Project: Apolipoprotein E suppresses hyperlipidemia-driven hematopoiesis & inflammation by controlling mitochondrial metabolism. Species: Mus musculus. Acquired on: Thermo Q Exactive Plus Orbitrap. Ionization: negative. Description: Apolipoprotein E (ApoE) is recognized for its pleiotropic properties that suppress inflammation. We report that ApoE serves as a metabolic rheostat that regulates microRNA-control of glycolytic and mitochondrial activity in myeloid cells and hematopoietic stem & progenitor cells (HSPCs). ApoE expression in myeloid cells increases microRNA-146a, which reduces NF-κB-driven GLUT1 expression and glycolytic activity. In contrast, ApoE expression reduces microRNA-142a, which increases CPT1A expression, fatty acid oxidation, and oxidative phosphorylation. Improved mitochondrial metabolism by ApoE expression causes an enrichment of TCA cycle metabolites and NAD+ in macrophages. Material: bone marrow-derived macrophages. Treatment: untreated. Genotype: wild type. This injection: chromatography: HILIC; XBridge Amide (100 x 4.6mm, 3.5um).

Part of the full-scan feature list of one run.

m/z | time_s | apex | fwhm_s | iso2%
144.8704 | 346 | 6.5e4 | 19 | -
169.8499 | 348 | 5.8e5 | 41 | -
171.8480 | 348 | 2.1e5 | 39 | -
141.0923 | 348 | 2.0e5 | 58 | -
145.0450 | 348 | 1.9e5 | 29 | -
284.9803 | 348 | 1.8e5 | 39 | -
145.0559 | 348 | 1.4e5 | 31 | -
271.0954 | 348 | 1.1e5 | 51 | -
145.0033 | 348 | 8.5e4 | 29 | -
145.1158 | 348 | 7.8e4 | 17 | -
145.0586 | 348 | 7.1e4 | 19 | -
242.1170 | 348 | 5.9e4 | 22 | -
119.0254 | 348 | 4.1e4 | 14 | -
231.1604 | 350 | 5.3e5 | 68 | -
114.9364 | 350 | 4.5e5 | 10 | -
320.9574 | 350 | 4.4e5 | 41 | -
179.0717 | 350 | 2.2e5 | 43 | -
306.9941 | 350 | 1.4e5 | 26 | -
165.0785 | 350 | 1.2e5 | 21 | -
387.0893 | 350 | 1.1e5 | 19 | -
295.1227 | 350 | 9.4e4 | 43 | -
173.1264 | 350 | 8.2e4 | 43 | -
344.0179 | 350 | 6.2e4 | 15 | -
364.9560 | 350 | 4.9e4 | 27 | -
309.0172 | 350 | 4.8e4 | 14 | -
169.0873 | 352 | 1.0e6 | 39 | -
255.1229 | 352 | 2.0e5 | 51 | -
324.9522 | 352 | 1.6e5 | 41 | -
125.0974 | 352 | 1.6e5 | 38 | -
141.0113 | 352 | 1.4e5 | 24 | -
139.0767 | 352 | 8.6e4 | 67 | -
137.0013 | 352 | 8.0e4 | 19 | -
144.9856 | 352 | 7.7e4 | 36 | -
194.0906 | 352 | 7.1e4 | 43 | -
209.0951 | 352 | 5.6e4 | 56 | -
351.1488 | 352 | 5.5e4 | 53 | -
362.9581 | 352 | 5.4e4 | 26 | -
278.0106 | 352 | 5.1e4 | 15 | -
128.0719 | 352 | 4.9e4 | 39 | -
136.0487 | 352 | 4.9e4 | 17 | -
